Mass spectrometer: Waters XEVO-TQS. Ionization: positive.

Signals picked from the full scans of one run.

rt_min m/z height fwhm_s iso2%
0.48 133.911 1.6e6 27 -
0.48 149.464 1.5e6 10 -
0.48 217.757 1.2e6 4 -
0.50 143.127 2.6e6 16 -
0.50 238.815 2.2e6 11 -
0.50 261.153 2.1e6 7 -
0.50 111.189 1.9e6 34 -
0.50 146.648 1.8e6 11 -
0.50 178.138 1.7e6 10 -
0.52 227.294 2.6e6 52 -
0.52 161.433 2.2e6 22 -
0.52 146.776 2.0e6 10 -
0.52 121.750 2.0e6 10 -
0.52 139.735 1.8e6 14 -
0.52 120.726 1.6e6 20 -
0.52 194.652 1.4e6 4 -
0.53 122.134 2.3e6 25 -
0.53 146.520 2.3e6 20 -
0.53 110.613 2.2e6 11 -
0.53 118.742 2.0e6 45 -
0.57 121.046 2.5e6 19 -
0.57 202.396 2.0e6 15 -
0.57 203.996 1.6e6 9 -
0.57 177.626 1.5e6 8 -
0.58 194.716 2.2e6 13 -
0.58 160.345 2.1e6 18 -
0.58 133.783 2.0e6 23 -
0.58 178.586 1.6e6 5 -
0.58 177.818 1.6e6 15 -
0.58 173.658 1.4e6 5 -
0.58 279.330 1.4e6 6 -
0.60 120.598 2.7e6 17 -
0.60 181.146 2.3e6 67 -
0.60 138.775 2.2e6 32 -
0.60 160.153 2.1e6 28 -
0.60 120.534 1.9e6 20 -
0.60 115.989 1.7e6 11 -
0.62 159.321 3.4e6 16 -
0.62 173.786 2.7e6 31 -
0.62 121.174 2.3e6 28 -
0.62 122.262 2.2e6 11 -
0.62 131.351 2.2e6 31 -
0.62 159.513 2.1e6 11 -
0.62 124.886 1.9e6 15 -
0.62 137.431 1.8e6 17 -
0.62 161.561 1.7e6 14 -
0.62 195.164 1.6e6 10 -
0.64 256.929 2.7e6 15 -
0.64 174.170 2.0e6 19 -
0.64 139.607 2.0e6 49 -
0.64 194.972 2.0e6 28 -
0.64 139.991 1.9e6 30 -
0.64 184.091 1.8e6 11 -
0.64 195.100 1.8e6 8 -
0.65 226.654 2.6e6 50 -
0.65 178.010 2.1e6 26 -
0.65 118.613 2.0e6 15 -
0.65 177.690 2.0e6 37 -
0.65 183.771 1.8e6 12 -
0.65 178.778 1.2e6 7 -
0.67 159.897 3.4e6 28 -
0.67 120.662 2.5e6 35 -
0.67 183.835 2.3e6 10 -
0.67 142.935 2.3e6 58 -
0.67 118.934 1.8e6 39 -
0.67 133.271 1.5e6 8 -
0.69 138.903 3.1e6 23 -
0.69 162.137 2.2e6 44 -
0.69 162.009 2.1e6 17 -
0.69 278.370 2.1e6 13 -
0.69 163.801 1.8e6 6 -
0.70 139.159 2.7e6 14 -
0.70 111.125 2.3e6 79 -
0.70 177.754 2.2e6 32 -
0.70 110.741 2.2e6 86 -
0.70 146.584 1.8e6 23 -
0.72 217.885 3.3e6 12 -
0.72 162.201 2.5e6 15 -
0.72 159.449 2.4e6 53 -
0.72 146.904 2.2e6 27 -
0.72 110.485 1.6e6 7 -
0.72 178.906 1.6e6 8 -
0.72 143.255 1.5e6 8 -
0.74 121.686 2.6e6 10 -
0.74 118.549 2.4e6 41 -
0.74 195.036 2.1e6 15 -
0.74 183.899 2.0e6 14 -
0.74 147.096 1.7e6 15 -
0.74 173.978 1.7e6 9 -
0.74 178.714 1.4e6 9 -
0.74 149.464 1.3e6 7 -
0.75 256.609 2.9e6 51 -
0.75 216.477 1.9e6 5 -
0.75 131.927 1.8e6 6 -
0.75 173.594 1.7e6 10 -
0.75 141.783 1.6e6 6 -
0.75 146.776 1.6e6 6 -
0.77 217.565 2.3e6 7 -
0.77 146.968 2.3e6 19 -
0.77 142.615 2.2e6 18 -
0.79 177.434 2.2e6 20 -
0.79 150.296 2.0e6 30 -
0.79 260.641 1.7e6 11 -
0.79 239.199 1.6e6 14 -
0.80 149.528 3.1e6 9 -
0.80 61.329 2.5e6 50 -
0.80 227.166 2.4e6 40 -
0.80 139.031 1.7e6 9 -
0.80 124.694 1.6e6 16 -
0.80 173.658 1.6e6 9 -
0.80 192.987 1.2e6 5 -
0.82 178.074 2.3e6 9 -
0.82 139.799 2.0e6 16 -
0.82 135.319 1.8e6 12 -
0.82 143.191 1.7e6 9 -
0.82 131.863 1.5e6 11 -
0.82 161.497 1.5e6 9 -
0.82 119.382 1.4e6 8 -
0.84 216.605 2.5e6 69 -
0.84 161.433 2.2e6 18 -
0.84 227.038 2.0e6 5 -
0.84 98.324 1.8e6 18 -
0.85 110.613 2.6e6 28 -
0.85 139.735 2.4e6 17 -
0.85 146.776 2.4e6 29 -
0.85 138.583 2.2e6 6 -
0.85 283.043 1.9e6 8 -
0.85 146.840 1.9e6 11 -
0.85 174.234 1.9e6 13 -
0.87 161.625 2.7e6 67 -
0.87 216.541 2.3e6 18 -
0.87 138.455 2.1e6 27 -
0.89 121.942 3.3e6 42 -
0.89 143.127 2.5e6 17 -
0.89 146.648 2.0e6 7 -
0.89 122.006 1.9e6 20 -
0.89 219.294 1.8e6 19 -
0.89 118.037 1.7e6 12 -
0.89 147.032 1.5e6 18 -
0.90 110.997 2.8e6 15 -
0.90 191.579 2.3e6 68 -
0.90 146.456 2.2e6 29 -
0.90 139.415 1.8e6 9 -
0.90 201.820 1.7e6 9 -
0.90 183.899 1.7e6 12 -
0.90 142.487 1.5e6 7 -
0.90 220.830 1.3e6 10 -
0.90 172.890 1.2e6 4 -
0.92 142.807 3.4e6 8 -
0.92 159.577 2.9e6 6 -
0.92 177.882 2.2e6 7 -
0.92 195.100 2.0e6 26 -
0.92 178.202 1.6e6 9 -
0.94 226.590 2.6e6 41 -
0.94 146.584 1.9e6 7 -
0.94 142.679 1.6e6 11 -
0.94 116.117 1.5e6 12 -
0.95 177.818 2.0e6 13 -
0.95 176.218 2.0e6 11 -
0.95 177.626 1.7e6 13 -
0.97 159.769 3.2e6 45 -
0.97 180.890 2.8e6 32 -
0.97 118.998 2.3e6 37 -
0.97 278.370 2.2e6 11 -
0.97 261.025 1.9e6 7 -
0.97 164.057 1.9e6 19 -
0.97 178.842 1.4e6 20 -
0.99 138.647 2.5e6 27 -
0.99 256.417 2.4e6 54 -
0.99 161.689 2.4e6 30 -
0.99 122.198 2.3e6 48 -
0.99 160.345 2.0e6 29 -
0.99 183.771 2.0e6 15 -
0.99 218.013 1.7e6 9 -
0.99 257.057 1.6e6 23 -
0.99 195.164 1.5e6 12 -
1.00 119.446 2.7e6 21 -
1.00 125.142 2.5e6 11 -
1.00 118.806 2.3e6 62 -
1.00 75.282 2.2e6 33 -
1.00 139.927 2.0e6 20 -
1.00 256.929 1.8e6 12 -
1.00 122.262 1.7e6 21 -
1.00 227.358 1.3e6 4 -
1.02 143.191 2.1e6 25 -
1.02 163.737 1.9e6 12 -
1.02 217.757 1.9e6 18 -
1.02 194.844 1.8e6 9 -
1.02 118.678 1.7e6 20 -
1.02 118.934 1.6e6 9 -
1.04 120.534 2.7e6 53 -
1.04 180.634 2.2e6 64 -
1.04 139.095 2.1e6 22 -
1.04 110.549 1.8e6 17 -
1.04 111.189 1.7e6 19 -
1.04 174.170 1.6e6 11 -
1.04 143.063 1.5e6 4 -
1.05 256.993 2.6e6 44 -
1.05 256.673 2.3e6 63 -
1.05 149.336 2.0e6 20 -
